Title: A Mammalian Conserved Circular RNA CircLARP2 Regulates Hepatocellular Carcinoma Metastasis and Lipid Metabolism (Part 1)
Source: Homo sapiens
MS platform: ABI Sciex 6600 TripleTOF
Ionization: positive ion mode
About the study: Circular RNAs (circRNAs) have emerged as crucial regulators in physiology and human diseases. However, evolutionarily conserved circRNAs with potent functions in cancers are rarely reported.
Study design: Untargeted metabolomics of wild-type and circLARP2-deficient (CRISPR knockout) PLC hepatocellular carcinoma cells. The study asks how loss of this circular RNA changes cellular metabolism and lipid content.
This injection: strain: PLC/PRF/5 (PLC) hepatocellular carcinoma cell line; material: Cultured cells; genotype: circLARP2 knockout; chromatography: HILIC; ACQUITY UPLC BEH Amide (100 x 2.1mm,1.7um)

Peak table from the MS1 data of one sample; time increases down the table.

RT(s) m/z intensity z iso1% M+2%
985 623.5015 2.0e6 1 47 -
985 285.2568 1.9e6 - - -
986 573.4865 2.7e7 - - -
986 549.4868 2.4e7 - - -
986 740.6745 1.4e7 1 53 16
986 495.4401 9.1e6 1 37 -
986 467.4088 5.8e6 1 37 -
986 523.4714 4.0e6 - - -
986 784.7529 3.0e6 1 67 -
986 789.6178 2.6e6 - - -
986 777.7505 2.2e6 - - -
987 521.4554 1.8e7 1 33 -
987 771.6452 1.9e6 - - -
988 493.4240 9.3e6 1 38 -
988 664.6956 3.1e6 1 48 -
989 574.4900 9.9e6 - - -
989 1465.9396 2.7e6 1 69 -
989 814.6853 2.2e6 - - -
989 1529.1148 1.9e6 - - -
990 519.4398 4.5e6 1 43 -
990 718.8152 3.7e6 1 55 -
990 797.6612 3.1e6 1 52 -
990 338.3410 2.3e6 - - -
990 371.2936 1.9e6 - - -
991 1475.9849 1.3e7 1 103 59
991 1499.0653 9.4e6 1 102 49
991 983.8493 6.8e6 1 79 25
991 802.7052 5.6e6 1 62 28
991 1009.8650 5.6e6 1 60 24
991 688.6953 2.9e6 1 45 -
991 971.8476 7.0e6 1 61 24
992 846.7522 2.9e7 1 57 22
992 599.5021 1.2e7 1 45 -
992 1389.9775 9.0e6 1 84 44
992 1035.8805 4.0e6 1 82 -
992 1097.8961 2.0e6 1 91 -
993 627.5333 1.1e7 1 40 -
993 563.5026 5.2e6 - - -
994 1433.0188 2.5e7 1 82 45
994 1481.0298 5.0e6 - - -
